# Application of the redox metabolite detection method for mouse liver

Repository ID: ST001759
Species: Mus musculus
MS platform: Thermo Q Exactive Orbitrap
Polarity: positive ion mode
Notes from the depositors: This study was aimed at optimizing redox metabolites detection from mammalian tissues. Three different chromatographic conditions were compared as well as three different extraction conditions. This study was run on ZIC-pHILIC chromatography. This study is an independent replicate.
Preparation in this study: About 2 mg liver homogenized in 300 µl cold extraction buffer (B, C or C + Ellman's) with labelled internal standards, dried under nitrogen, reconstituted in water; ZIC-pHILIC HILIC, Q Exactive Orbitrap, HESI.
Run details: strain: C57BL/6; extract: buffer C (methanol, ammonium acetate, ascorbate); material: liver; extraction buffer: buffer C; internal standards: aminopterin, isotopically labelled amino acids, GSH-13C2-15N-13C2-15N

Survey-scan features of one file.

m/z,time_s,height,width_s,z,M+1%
696.820,1188,5.4e4,29,-,-
906.775,1188,4.9e4,36,-,-
780.801,1188,4.5e4,33,-,-
548.865,1188,3.6e4,42,-,-
643.838,1188,3.4e4,24,-,-
910.720,1188,3.3e4,27,-,-
866.726,1188,3.3e4,33,-,-
793.764,1188,3.2e4,24,-,-
763.751,1189,3.2e4,15,-,-
136.076,1189,2.5e4,38,-,-
261.131,1191,2.4e4,41,-,-
84.911,1192,4.1e4,47,-,-
690.763,1192,3.8e4,36,-,-
231.159,1192,2.5e4,14,-,-
312.907,1194,3.8e4,47,-,-
549.803,1194,3.6e4,17,-,-
238.180,1194,2.4e4,14,-,-
183.138,1194,2.3e4,42,-,-
758.722,1195,2.7e4,35,-,-
608.777,1197,5.7e4,11,-,-
674.747,1197,4.4e4,11,-,-
692.783,1197,2.4e4,6,-,-
189.149,1197,2.4e4,12,-,-
111.055,1197,2.3e4,71,-,-
568.784,1198,8.5e4,12,-,-
630.783,1198,3.3e4,9,-,-
608.803,1198,2.9e4,8,-,-
736.745,1198,2.6e4,9,-,-
120.102,1198,2.3e4,29,-,-
714.766,1198,2.3e4,8,-,-
462.820,1200,1.3e5,12,-,-
502.813,1200,8.0e4,12,-,-
524.820,1200,3.7e4,11,-,-
668.735,1200,2.9e4,9,-,-
177.112,1200,2.3e4,23,-,-
356.856,1201,2.3e5,12,-,-
396.848,1201,2.0e5,12,-,-
478.794,1201,8.7e4,9,-,-
224.912,1201,6.7e4,12,-,-
584.758,1201,5.9e4,8,-,-
440.838,1201,4.9e4,9,-,-
418.856,1201,4.7e4,11,-,-
330.876,1201,4.3e4,12,-,-
436.841,1201,4.1e4,9,-,-
390.831,1201,3.3e4,11,-,-
578.744,1201,2.8e4,6,-,-
430.823,1201,2.8e4,11,-,-
190.050,1201,2.4e4,23,-,-
184.920,1203,2.5e5,12,-,-
412.822,1203,1.3e5,9,-,-
334.874,1203,8.0e4,11,-,-
518.787,1203,6.4e4,8,-,-
268.902,1203,5.5e4,12,-,-
324.859,1203,4.4e4,9,-,-
284.867,1203,3.9e4,9,-,-
252.890,1203,3.5e4,9,-,-
302.902,1203,3.2e4,9,-,-
624.749,1203,2.7e4,8,-,-
222.917,1203,2.3e4,15,-,-
121.101,1203,2.3e4,27,-,-
372.830,1204,1.7e5,9,-,-
350.848,1204,5.4e4,11,-,-
600.732,1204,4.9e4,8,-,-
196.938,1204,4.9e4,14,-,-
534.760,1204,3.5e4,9,-,-
456.812,1204,3.3e4,8,-,-
434.830,1204,3.1e4,11,-,-
346.851,1204,2.4e4,8,-,-
388.804,1206,1.2e5,12,-,-
428.796,1206,9.3e4,11,-,-
494.768,1206,8.3e4,9,-,-
268.864,1206,4.7e4,14,-,-
550.734,1206,3.5e4,8,-,-
616.705,1206,3.4e4,11,-,-
240.886,1206,3.3e4,9,-,-
406.805,1206,2.9e4,6,-,-
300.841,1206,2.9e4,12,-,-
510.742,1208,7.4e4,9,-,-
218.896,1208,5.6e4,12,-,-
156.946,1208,3.9e4,18,-,-
202.892,1208,3.7e4,20,-,-
340.833,1208,3.4e4,9,-,-
450.804,1208,3.1e4,9,-,-
390.802,1208,2.4e4,8,-,-
322.832,1209,2.1e5,12,-,-
200.894,1209,2.0e5,15,-,-
444.770,1209,7.0e4,11,-,-
324.830,1209,5.3e4,11,-,-
488.760,1209,3.0e4,9,-,-
178.903,1209,2.8e4,20,-,-
200.165,1209,2.8e4,23,-,-
333.165,1209,2.6e4,30,-,-
422.778,1209,2.4e4,6,-,-
208.118,1209,2.4e4,14,-,-
251.070,1209,2.3e4,54,-,-
188.129,1209,2.3e4,45,-,-
464.373,1209,2.3e4,20,-,-
528.713,1209,2.3e4,9,-,-
404.778,1211,1.2e5,14,-,-
526.717,1211,7.4e4,9,-,-
460.745,1211,5.8e4,15,-,-
234.870,1211,5.0e4,17,-,-
366.822,1211,4.7e4,12,-,-
406.775,1211,4.4e4,15,-,-
504.735,1211,4.1e4,8,-,-
356.807,1211,3.0e4,12,-,-
448.363,1211,2.8e4,30,-,-
438.753,1211,2.7e4,14,-,-
566.733,1211,2.5e4,11,-,-
604.690,1211,2.4e4,11,-,-
174.113,1211,2.3e4,11,-,-
462.769,1211,2.2e4,41,-,-
338.806,1212,1.9e5,18,-,-
284.837,1212,8.1e4,18,-,-
139.018,1212,6.1e4,23,-,-
340.804,1212,5.7e4,17,-,-
520.709,1212,4.6e4,21,-,-
466.778,1212,3.9e4,11,-,-
528.778,1212,2.5e4,9,-,-
462.742,1212,2.3e4,8,-,-
420.752,1214,1.1e5,27,-,-
444.796,1214,2.8e4,12,-,-
766.644,1214,2.6e4,6,-,-
666.689,1214,2.4e4,9,-,-
382.796,1215,8.1e4,23,-,-
478.715,1215,3.5e4,21,-,-
544.688,1215,2.5e4,12,-,-
542.690,1217,4.9e4,18,-,-
360.814,1217,4.1e4,50,-,-
582.707,1217,3.4e4,29,-,-
620.662,1217,3.0e4,20,-,-
182.024,1217,2.8e4,39,-,-
212.912,1217,2.7e4,23,-,-
215.164,1217,2.6e4,24,-,-
644.707,1217,2.2e4,42,-,-
356.778,1218,7.9e4,42,-,-
758.570,1218,3.5e4,39,-,-
658.617,1218,3.3e4,17,-,-
759.220,1218,3.0e4,33,-,-
398.770,1220,1.1e5,45,-,-
260.857,1220,6.3e4,51,-,-
476.719,1220,5.9e4,21,-,-
782.619,1220,3.6e4,36,-,-
376.803,1220,2.5e4,26,-,-
139.018,1221,4.9e4,14,-,-
606.752,1221,2.3e4,23,-,-
300.811,1223,1.3e5,48,-,-
558.664,1223,5.8e4,20,-,-
736.594,1223,4.3e4,36,-,-
682.662,1223,2.6e4,29,-,-
354.780,1224,2.1e5,45,-,-
560.661,1224,2.7e4,41,-,-
288.007,1224,2.5e4,36,-,-
150.091,1224,2.5e4,24,-,-
560.726,1226,7.4e4,42,-,-
674.588,1226,3.4e4,33,-,-
600.680,1227,3.3e4,35,-,-
436.725,1229,1.2e5,42,-,-
752.566,1229,3.3e4,21,-,-
774.547,1229,3.0e4,32,-,-
838.545,1229,2.3e4,24,-,-
96.081,1229,2.3e4,9,-,-
536.682,1230,6.2e4,38,-,-
754.562,1230,5.8e4,8,-,-
492.692,1230,5.0e4,36,-,-
660.682,1230,5.0e4,38,-,-
576.635,1230,3.7e4,30,-,-
616.653,1230,3.4e4,27,-,-
526.690,1230,3.1e4,20,-,-
662.680,1230,2.8e4,35,-,-
638.635,1230,2.7e4,32,-,-
545.666,1230,2.7e4,26,-,-
276.831,1232,1.7e5,35,-,-
414.744,1232,1.4e5,33,-,-
438.723,1232,5.8e4,39,-,-
177.879,1232,5.6e4,36,-,-
400.768,1232,5.4e4,41,-,-
478.742,1232,4.3e4,35,-,-
418.756,1232,3.7e4,21,-,-
716.609,1232,2.7e4,20,1,70
898.549,1232,2.6e4,27,-,-
900.548,1232,2.3e4,20,-,-
316.785,1233,1.9e5,33,-,-
376.788,1233,1.4e5,33,-,-
416.742,1233,7.4e4,27,-,-
498.726,1233,6.2e4,42,-,-
676.655,1233,5.5e4,29,-,-
552.656,1233,5.4e4,27,-,-
798.593,1233,4.6e4,33,-,-
698.637,1233,4.6e4,36,-,-
494.690,1233,4.1e4,36,-,-
800.592,1233,3.4e4,30,-,-
714.611,1233,3.2e4,26,-,-
595.645,1233,2.8e4,14,-,-
554.653,1233,2.6e4,24,-,-
757.600,1233,2.3e4,21,-,-
438.788,1233,2.3e4,23,-,-
476.744,1235,7.8e4,32,-,-
760.637,1235,3.8e4,33,-,-
562.724,1235,3.6e4,45,-,-
